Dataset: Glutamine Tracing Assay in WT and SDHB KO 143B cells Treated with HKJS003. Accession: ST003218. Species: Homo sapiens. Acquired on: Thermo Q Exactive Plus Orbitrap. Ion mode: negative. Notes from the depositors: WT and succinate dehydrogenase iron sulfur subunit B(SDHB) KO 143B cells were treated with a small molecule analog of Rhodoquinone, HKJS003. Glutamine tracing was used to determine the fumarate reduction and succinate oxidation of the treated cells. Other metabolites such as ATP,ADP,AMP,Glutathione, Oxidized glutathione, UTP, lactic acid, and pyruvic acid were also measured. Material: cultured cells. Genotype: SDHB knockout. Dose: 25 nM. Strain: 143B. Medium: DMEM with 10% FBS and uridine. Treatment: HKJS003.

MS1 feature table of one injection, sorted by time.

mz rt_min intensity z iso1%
220.084 8.95 6.5e4 - -
335.139 8.95 5.0e4 - -
172.009 8.95 5.0e4 - -
96.972 8.98 1.0e5 - -
103.998 8.98 8.9e4 - -
354.073 8.98 6.7e4 - -
173.118 8.98 6.2e4 - -
119.034 8.98 5.8e4 - -
140.071 8.98 5.1e4 - -
191.019 9.00 1.9e5 - -
229.012 9.00 1.3e5 - -
247.094 9.00 7.0e4 - -
272.054 9.00 1.6e5 - -
233.078 9.00 9.4e4 - -
269.089 9.00 5.6e4 - -
190.017 9.02 1.8e5 - -
165.040 9.02 6.5e4 - -
130.094 9.02 6.2e4 - -
145.086 9.02 5.9e4 - -
174.946 9.02 5.8e4 - -
252.110 9.02 5.5e4 - -
111.008 9.02 5.4e4 - -
175.024 9.05 4.2e5 - -
576.161 9.05 5.7e4 - -
158.081 9.05 5.2e4 - -
170.996 9.05 5.2e4 - -
259.023 9.05 1.6e5 - -
149.036 9.07 2.9e5 - -
158.046 9.07 1.7e5 - -
429.013 9.07 1.2e5 - -
162.030 9.07 1.1e5 - -
165.077 9.07 9.3e4 - -
218.104 9.07 8.7e4 - -
227.105 9.07 8.1e4 - -
393.095 9.08 1.2e5 - -
120.980 9.10 1.1e5 - -
99.008 9.10 1.0e5 - -
83.013 9.10 7.8e4 - -
187.097 9.10 7.6e4 - -
206.163 9.10 6.5e4 - -
151.042 9.12 3.7e5 - -
789.142 9.12 2.9e5 1 40
120.028 9.12 2.1e5 - -
107.052 9.12 2.0e5 - -
103.021 9.12 1.4e5 - -
182.963 9.12 1.1e5 - -
130.022 9.12 9.9e4 - -
264.946 9.12 6.8e4 - -
421.064 9.12 6.7e4 - -
75.035 9.12 6.4e4 - -
148.045 9.12 5.0e4 - -
260.024 9.12 5.0e4 - -
323.029 9.12 3.1e5 1 18
607.117 9.12 1.5e5 - -
232.010 9.12 1.0e5 - -
192.017 9.14 2.3e5 - -
314.042 9.14 2.0e5 - -
154.050 9.14 1.2e5 - -
158.924 9.14 9.8e4 - -
282.039 9.14 9.7e4 - -
74.031 9.14 8.2e4 - -
131.025 9.14 7.1e4 - -
710.048 9.14 5.1e4 - -
287.129 9.15 6.5e4 - -
494.047 9.17 2.3e5 1 20
136.990 9.17 1.4e5 - -
103.039 9.17 1.3e5 - -
605.594 9.17 9.7e4 - -
151.520 9.17 9.5e4 - -
817.111 9.17 7.7e4 - -
384.985 9.17 7.6e4 - -
272.957 9.17 6.5e4 - -
706.000 9.17 5.5e4 - -
130.050 9.17 5.5e4 - -
97.110 9.17 4.9e4 - -
563.069 9.17 1.6e5 1 30
322.045 9.17 1.2e5 - -
632.070 9.17 9.1e4 1 47
755.075 9.19 1.3e5 - -
144.110 9.19 6.4e4 - -
248.115 9.19 5.9e4 - -
352.057 9.19 5.0e4 - -
614.137 9.19 3.7e5 1 28
606.141 9.19 2.2e5 1 26
684.052 9.19 2.0e5 1 31
273.038 9.19 1.4e5 - -
606.555 9.19 9.0e4 - -
377.034 9.19 8.3e4 - -
360.016 9.19 5.8e4 - -
776.073 9.21 1.1e5 - -
153.091 9.21 8.1e4 - -
176.046 9.21 7.7e4 - -
96.044 9.21 6.1e4 - -
510.202 9.22 5.7e4 - -
372.070 9.22 5.0e4 - -
495.183 9.24 3.9e5 1 26
467.151 9.24 1.4e5 1 24
613.140 9.24 1.4e5 - -
94.992 9.24 9.4e4 - -
127.075 9.24 7.3e4 - -
509.198 9.26 2.1e5 - -
508.988 9.26 1.0e5 - -
173.117 9.26 5.8e4 - -
87.019 9.26 5.3e4 - -
269.916 9.26 4.9e4 3 27
258.039 9.27 2.9e5 1 5
357.000 9.27 8.0e4 - -
398.956 9.29 3.9e5 1 9
629.059 9.29 1.4e5 - -
380.945 9.29 9.1e4 - -
180.066 9.29 6.8e4 - -
248.957 9.29 5.3e4 - -
644.031 9.29 6.3e4 - -
320.029 9.31 3.0e5 - -
246.968 9.31 2.2e5 - -
203.068 9.31 1.7e5 - -
318.023 9.31 9.0e4 - -
811.123 9.31 6.0e4 - -
85.998 9.31 5.3e4 - -
458.978 9.31 5.1e4 - -
259.064 9.33 1.0e5 - -
143.035 9.33 9.8e4 - -
315.013 9.33 8.9e4 1 14
193.073 9.33 8.6e4 - -
162.030 9.33 7.9e4 - -
177.041 9.33 7.8e4 - -
170.046 9.33 7.0e4 - -
155.035 9.33 6.9e4 - -
185.046 9.33 6.5e4 - -
182.047 9.33 6.3e4 - -
228.957 9.33 6.1e4 - -
481.092 9.34 9.1e4 - -
324.946 9.34 6.8e4 - -
482.089 9.34 6.4e4 - -
445.123 9.36 2.3e5 1 19
137.035 9.36 2.2e5 - -
210.078 9.36 1.8e5 - -
152.034 9.36 1.7e5 - -
239.017 9.36 1.6e5 - -
214.073 9.36 1.6e5 - -
196.062 9.36 1.5e5 - -
188.057 9.36 1.4e5 - -
119.060 9.36 1.4e5 - -
166.061 9.36 1.3e5 - -
156.056 9.36 1.3e5 - -
200.094 9.36 1.3e5 - -
200.057 9.36 1.3e5 - -
174.067 9.36 1.3e5 - -
212.094 9.36 1.3e5 - -
162.078 9.36 1.2e5 - -
211.073 9.36 1.2e5 - -
306.990 9.36 1.2e5 - -
178.061 9.36 1.2e5 - -
203.093 9.36 1.1e5 - -
191.093 9.36 1.1e5 - -
476.075 9.36 1.1e5 1 34
113.023 9.36 1.1e5 - -
89.013 9.36 1.0e5 - -
164.082 9.36 1.0e5 - -
199.073 9.36 1.0e5 - -
165.077 9.36 1.0e5 - -
159.030 9.36 9.3e4 - -
450.140 9.36 9.1e4 - -
176.046 9.36 8.9e4 - -
169.051 9.36 8.7e4 - -
140.046 9.36 8.7e4 - -
132.019 9.36 7.7e4 - -
217.073 9.36 7.4e4 - -
203.057 9.36 7.3e4 - -
113.060 9.36 6.8e4 - -
281.116 9.36 6.5e4 - -
180.077 9.36 6.4e4 - -
215.093 9.36 6.0e4 - -
206.163 9.36 5.9e4 - -
190.062 9.36 5.9e4 - -
158.054 9.36 5.5e4 - -
227.068 9.36 5.5e4 - -
231.089 9.36 5.2e4 - -
117.045 9.36 5.1e4 - -
195.051 9.36 5.0e4 - -
232.953 9.36 5.6e4 - -
191.019 9.38 1.5e5 - -
172.012 9.38 1.3e5 - -
137.046 9.38 8.1e4 - -
115.014 9.38 7.9e4 - -
167.996 9.38 7.9e4 - -
267.100 9.38 7.9e4 - -
126.030 9.38 7.9e4 - -
349.034 9.38 7.2e4 - -
286.132 9.38 7.1e4 - -
249.956 9.38 6.9e4 - -
138.979 9.38 6.6e4 - -
97.028 9.38 5.6e4 - -
505.145 9.39 8.5e4 - -
349.993 9.39 5.7e4 - -
257.115 9.41 2.7e5 1 14
233.078 9.41 2.5e5 1 12
278.135 9.41 2.3e5 - -
231.027 9.41 9.0e4 - -
171.040 9.41 8.1e4 - -
74.992 9.41 7.7e4 - -
308.072 9.41 7.2e4 - -
458.192 9.41 5.8e4 - -
119.072 9.41 5.8e4 - -
90.970 9.41 5.0e4 - -
319.089 9.41 5.0e4 - -
297.107 9.43 2.5e5 1 14
260.089 9.43 1.8e5 1 6
262.131 9.43 1.1e5 - -
281.139 9.43 1.0e5 - -
165.019 9.43 6.2e4 - -
174.041 9.43 6.1e4 - -
120.011 9.43 6.1e4 - -
115.050 9.43 5.7e4 - -
302.124 9.43 1.0e5 - -
279.139 9.43 8.2e4 - -
219.062 9.45 3.8e5 - -
172.957 9.45 1.9e5 - -
202.119 9.45 1.2e5 - -
223.075 9.45 9.4e4 - -
117.928 9.45 9.3e4 - -
137.039 9.45 9.1e4 - -
193.035 9.45 8.9e4 - -
261.028 9.45 8.3e4 - -
220.059 9.45 8.0e4 - -
195.905 9.45 7.8e4 - -
80.010 9.45 7.6e4 - -
313.088 9.45 7.6e4 - -
239.092 9.45 6.8e4 - -
238.095 9.45 6.5e4 - -
232.130 9.45 6.1e4 - -
328.059 9.45 6.0e4 - -
180.066 9.45 5.6e4 - -
111.008 9.45 4.9e4 - -
333.075 9.46 5.4e4 - -
350.031 9.46 4.9e4 - -
236.988 9.48 1.6e5 - -
241.001 9.48 1.4e5 - -
195.033 9.48 1.2e5 - -
230.126 9.48 7.0e4 - -
224.073 9.48 7.0e4 - -
74.023 9.50 3.4e5 - -
272.884 9.50 8.0e4 - -
314.966 9.50 7.8e4 - -
103.002 9.50 7.1e4 - -
318.979 9.50 6.9e4 - -
373.102 9.51 7.0e4 - -
348.971 9.51 5.0e4 - -
92.033 9.53 3.3e5 - -
328.938 9.53 1.8e5 - -
399.010 9.53 8.5e4 - -
170.996 9.53 8.4e4 - -
489.042 9.53 6.5e4 - -
191.093 9.53 6.5e4 - -
459.032 9.53 6.1e4 - -
386.956 9.53 5.9e4 - -
120.069 9.53 5.2e4 - -
234.914 9.53 5.1e4 - -
127.039 9.53 5.1e4 - -
261.110 9.53 4.9e4 - -
378.982 9.53 4.9e4 - -
326.989 9.53 3.1e5 - -
314.880 9.53 7.4e4 - -
541.189 9.53 7.2e4 - -
358.948 9.53 7.2e4 - -
555.204 9.53 5.8e4 - -
274.873 9.53 5.5e4 - -
432.985 9.53 5.3e4 - -
164.046 9.55 1.8e5 - -
120.019 9.55 1.7e5 - -
117.020 9.55 1.3e5 - -
204.089 9.55 1.2e5 - -
191.057 9.55 1.2e5 - -
213.078 9.55 1.0e5 - -
205.073 9.55 9.7e4 - -
176.082 9.55 9.5e4 - -
199.062 9.55 9.4e4 - -
207.044 9.55 8.8e4 - -
119.034 9.55 8.6e4 - -
104.024 9.55 8.3e4 - -
164.115 9.55 7.6e4 - -
137.046 9.55 6.9e4 - -
158.035 9.55 6.8e4 - -
155.107 9.55 6.7e4 - -
230.068 9.55 6.3e4 - -
119.072 9.55 6.1e4 - -
150.001 9.55 5.7e4 - -
136.949 9.55 5.1e4 - -
323.042 9.55 6.5e4 - -
260.026 9.57 2.4e5 - -
137.019 9.57 1.5e5 - -
287.995 9.57 1.1e5 - -
194.900 9.57 1.0e5 - -
475.990 9.57 8.8e4 - -
142.040 9.57 8.8e4 - -
126.055 9.57 8.4e4 - -
107.037 9.57 8.1e4 - -
103.047 9.57 5.9e4 - -
141.029 9.57 4.9e4 - -
118.950 9.60 1.7e5 - -
133.005 9.60 1.3e5 - -
132.041 9.60 1.1e5 - -
137.077 9.60 8.7e4 - -
159.102 9.60 8.1e4 - -
415.846 9.60 6.3e4 - -
200.173 9.60 6.2e4 - -
476.959 9.60 6.2e4 - -
454.977 9.60 5.9e4 - -
503.058 9.60 5.4e4 - -
133.008 9.62 3.7e5 - -
133.017 9.62 2.9e5 - -
480.983 9.62 2.7e5 - -
390.901 9.62 2.5e5 - -
230.991 9.62 8.6e4 - -
133.063 9.62 7.3e4 - -
241.994 9.62 6.1e4 - -
478.922 9.63 7.1e4 - -
98.973 9.65 3.6e5 - -
275.022 9.65 3.2e5 1 25
90.026 9.65 2.6e5 - -
282.045 9.65 2.0e5 - -
232.990 9.65 1.9e5 - -
238.977 9.65 1.8e5 - -
73.019 9.65 1.7e5 - -
277.028 9.65 1.6e5 - -
278.032 9.65 1.6e5 - -
278.039 9.65 1.5e5 - -
134.027 9.65 1.3e5 - -
610.800 9.65 1.3e5 - -
295.989 9.65 9.1e4 - -
199.133 9.65 9.1e4 - -
187.097 9.65 8.5e4 - -
270.039 9.65 8.4e4 - -
510.860 9.65 7.4e4 - -
380.945 9.65 7.3e4 - -
232.084 9.65 7.3e4 - -
316.869 9.65 7.1e4 - -
166.050 9.65 6.4e4 - -
288.132 9.65 6.0e4 - -
276.032 9.65 5.9e4 - -
78.935 9.65 5.9e4 - -
251.105 9.65 5.9e4 - -
271.095 9.65 5.7e4 - -
375.954 9.65 5.5e4 - -
282.252 9.65 5.1e4 - -
261.038 9.65 7.5e4 - -
282.052 9.65 6.5e4 - -
158.924 9.67 3.6e5 - -
276.980 9.67 3.4e5 - -
283.049 9.67 3.1e5 - -
242.990 9.67 1.7e5 - -
178.939 9.67 8.4e4 - -
412.870 9.67 8.0e4 - -
336.062 9.67 8.0e4 - -
154.050 9.67 7.4e4 - -
404.054 9.67 5.6e4 - -
157.119 9.67 5.4e4 - -
358.003 9.67 5.4e4 1 27
335.961 9.67 5.3e4 - -
280.046 9.67 5.2e4 - -
570.911 9.67 5.0e4 - -
278.975 9.67 1.4e5 - -
281.049 9.67 5.7e4 - -
96.972 9.69 2.7e5 - -
74.998 9.69 2.3e5 - -
72.992 9.69 2.3e5 - -
260.125 9.69 1.5e5 - -
374.957 9.69 1.5e5 - -
132.041 9.69 1.4e5 - -
274.026 9.69 1.1e5 - -
96.963 9.69 9.8e4 - -
298.859 9.69 8.9e4 - -
488.878 9.69 8.5e4 - -
472.934 9.69 8.3e4 - -
277.978 9.69 7.2e4 - -
242.115 9.69 6.8e4 - -
519.053 9.69 6.5e4 - -
376.952 9.69 6.4e4 - -
237.981 9.69 5.9e4 - -
243.042 9.69 5.9e4 - -
447.818 9.69 5.3e4 - -
429.021 9.70 1.6e5 1 11
412.883 9.72 3.1e5 - -
222.057 9.72 2.4e5 - -
150.979 9.72 2.1e5 - -
436.828 9.72 1.2e5 - -
534.805 9.72 1.1e5 - -
364.945 9.72 8.6e4 - -
133.064 9.72 8.4e4 - -
137.079 9.72 8.4e4 - -
180.066 9.72 8.1e4 - -
121.020 9.72 7.2e4 - -
232.902 9.72 6.7e4 - -
120.011 9.72 6.3e4 - -
339.992 9.72 6.1e4 - -
96.976 9.74 1.2e5 - -
165.019 9.74 1.2e5 - -
127.014 9.74 9.2e4 - -
322.986 9.74 8.0e4 - -
234.985 9.74 6.9e4 - -
